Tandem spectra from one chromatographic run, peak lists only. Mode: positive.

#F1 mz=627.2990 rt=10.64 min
120.047	61
159.140	43
166.124	35
311.256	39
334.889	32
343.226	43
440.013	36
471.343	76
581.473	37
592.428	43
609.810	33
610.413	100
610.502	39
613.020	35

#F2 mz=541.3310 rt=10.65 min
73.028	30
166.121	48
178.121	27
183.138	75
223.136	28
227.202	41
315.168	47
352.230	28
387.119	29
407.132	31
441.808	60
442.809	86
460.202	100
501.307	28

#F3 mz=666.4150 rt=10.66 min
210.150	40
224.241	34
321.947	31
323.161	34
367.253	100
428.792	30
442.242	30
492.798	31
510.415	57
564.347	30
588.247	35
596.881	31
630.139	34
649.854	36

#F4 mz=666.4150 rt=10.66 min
89.062	49
140.070	100
277.202	49
399.841	53
403.189	43
406.999	47
427.322	77
436.192	53
516.102	55
544.177	70
602.671	53
610.320	64
653.036	49
658.388	47

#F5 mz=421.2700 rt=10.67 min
89.063	9
133.094	10
180.001	36
241.130	10
248.161	32
294.276	12
322.268	58
322.283	53
374.308	100
375.308	14
381.191	14
390.312	9
404.248	23
421.275	11

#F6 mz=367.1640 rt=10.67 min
109.105	36
139.011	46
154.015	57
158.996	43
168.047	35
170.989	37
174.069	35
185.015	100
202.806	43
209.093	35
238.179	63
242.117	37
326.242	37
327.219	58

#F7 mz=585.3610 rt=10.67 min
118.074	10
223.117	15
371.224	10
381.269	10
426.320	14
462.205	10
466.262	10
485.122	10
505.315	10
514.304	25
534.307	21
545.268	13
563.344	11
585.359	100

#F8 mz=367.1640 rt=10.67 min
124.988	46
150.054	45
158.998	45
161.094	50
188.994	57
192.121	63
254.105	45
258.073	57
265.141	50
285.138	46
305.123	50
306.228	55
319.210	46
326.245	100

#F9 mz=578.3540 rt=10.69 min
113.019	17
117.085	18
267.171	23
305.248	21
329.168	23
355.871	22
369.741	17
439.701	17
455.344	16
507.710	16
526.786	18
556.881	16
560.382	16
578.351	100

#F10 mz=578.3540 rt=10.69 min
117.088	27
175.142	100
238.907	44
259.019	31
293.214	31
339.137	31
388.039	42
437.417	46
496.282	28
496.449	31
496.890	51
497.090	29
544.343	31
559.258	37

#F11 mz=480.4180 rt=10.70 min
82.067	30
110.060	50
111.044	18
111.050	10
128.072	98
129.057	7
146.078	8
146.086	9
210.146	6
398.364	100
399.369	28

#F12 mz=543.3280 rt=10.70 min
122.105	57
152.107	43
185.158	89
274.031	70
299.012	44
345.217	48
358.348	44
373.233	100
451.204	44
461.203	59
466.366	48
482.264	44
498.300	44
525.311	59

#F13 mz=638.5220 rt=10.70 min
184.049	46
213.114	46
311.217	79
328.171	72
343.320	46
362.711	58
440.382	46
557.228	55
567.168	74
585.449	50
592.406	44
611.325	51
612.559	100
617.371	49

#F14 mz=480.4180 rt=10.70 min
82.066	22
110.061	40
111.044	19
128.071	100
129.055	6
129.074	4
146.083	16
210.149	10
398.364	91
399.369	20

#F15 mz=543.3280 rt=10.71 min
93.035	76
94.071	71
167.123	90
267.280	61
283.270	80
356.982	57
379.240	100
427.225	55
429.023	53
430.314	75
484.217	49
498.166	53
531.729	57
534.762	63

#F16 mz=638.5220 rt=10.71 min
165.129	100
207.128	51
267.212	67
302.078	61
354.263	55
439.190	61
472.252	65
495.373	49
497.083	59
497.392	59
551.276	49
573.334	49
611.385	86
621.569	84

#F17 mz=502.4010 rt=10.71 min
128.107	44
211.155	36
307.155	37
316.298	41
379.157	100
379.170	82
381.168	39
397.168	37
402.299	41
411.305	41
420.344	37
482.298	54
482.351	41
493.255	49

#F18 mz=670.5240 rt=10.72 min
199.149	45
200.201	68
254.187	37
255.190	40
270.218	64
288.134	82
430.108	67
433.000	42
475.163	47
535.784	42
541.477	57
569.950	37
625.449	40
635.406	100

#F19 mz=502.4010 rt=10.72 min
179.076	18
210.179	18
246.105	21
251.197	20
257.179	24
379.164	100
379.190	17
380.119	25
403.309	18
441.717	18
457.241	17
460.324	17
462.304	17
479.786	23

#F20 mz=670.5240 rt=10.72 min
284.908	34
285.211	61
291.154	43
351.192	49
393.355	64
411.156	39
508.406	57
574.266	55
599.690	58
610.441	100
625.043	41
629.357	65
631.182	35
651.360	57

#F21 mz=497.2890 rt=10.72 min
111.047	37
112.112	53
226.226	100
262.183	24
279.122	42
286.946	24
335.149	28
336.165	29
343.161	36
363.134	28
397.185	24
446.257	25
457.326	39
497.287	63

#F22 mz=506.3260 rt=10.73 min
196.137	40
209.992	100
218.916	43
231.102	40
250.150	49
251.150	72
368.701	51
401.284	40
403.241	41
419.317	51
441.753	41
446.361	49
465.335	81
489.466	46

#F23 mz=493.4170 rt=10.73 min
80.952	87
117.964	64
119.091	73
195.107	53
235.137	51
301.026	58
311.276	60
370.105	56
401.049	60
412.376	87
461.471	100
465.386	64
472.263	53
475.282	78

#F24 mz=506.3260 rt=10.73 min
107.083	63
180.095	41
192.944	45
219.057	43
250.148	100
259.103	52
306.178	41
309.273	39
355.293	41
383.115	75
383.140	61
424.411	48
466.188	48
466.363	73

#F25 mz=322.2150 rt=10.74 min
95.092	52
107.101	53
135.008	74
149.062	40
150.066	42
159.065	42
161.129	40
176.994	50
202.123	50
233.247	100
240.842	50
253.216	45
265.187	94
281.059	55

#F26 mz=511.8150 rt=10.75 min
89.064	56
112.107	58
133.090	85
223.890	62
229.101	50
253.157	74
347.029	50
351.814	100
385.176	61
408.224	65
449.305	67
466.353	44
469.348	76
473.262	50

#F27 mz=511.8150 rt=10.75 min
97.102	43
124.110	58
124.924	40
133.085	87
135.066	45
171.126	65
182.059	42
368.119	70
388.936	42
430.366	48
451.275	70
455.249	97
471.294	86
511.819	100

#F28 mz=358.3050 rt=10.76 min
80.951	100
109.103	52
140.078	58
141.059	42
187.081	46
201.045	60
237.086	48
260.135	50
270.044	42
273.979	42
316.261	44
317.243	78
319.049	46
343.129	50

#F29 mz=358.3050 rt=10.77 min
95.053	35
97.112	100
134.081	43
134.098	46
135.090	22
175.110	78
216.173	37
237.068	42
259.046	24
271.072	32
277.212	26
286.227	27
303.087	22
308.249	22

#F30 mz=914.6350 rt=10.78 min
133.098	3
233.177	4
383.743	3
408.043	3
613.762	4
713.322	6
759.915	4
816.383	7
834.565	4
859.625	5
871.490	3
872.961	4
907.086	7
914.640	100

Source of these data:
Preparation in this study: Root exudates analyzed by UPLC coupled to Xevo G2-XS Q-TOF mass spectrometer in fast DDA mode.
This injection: run type: pooled QC
Project: CoverCrop RootExudates LCMS/MS DDA
Repository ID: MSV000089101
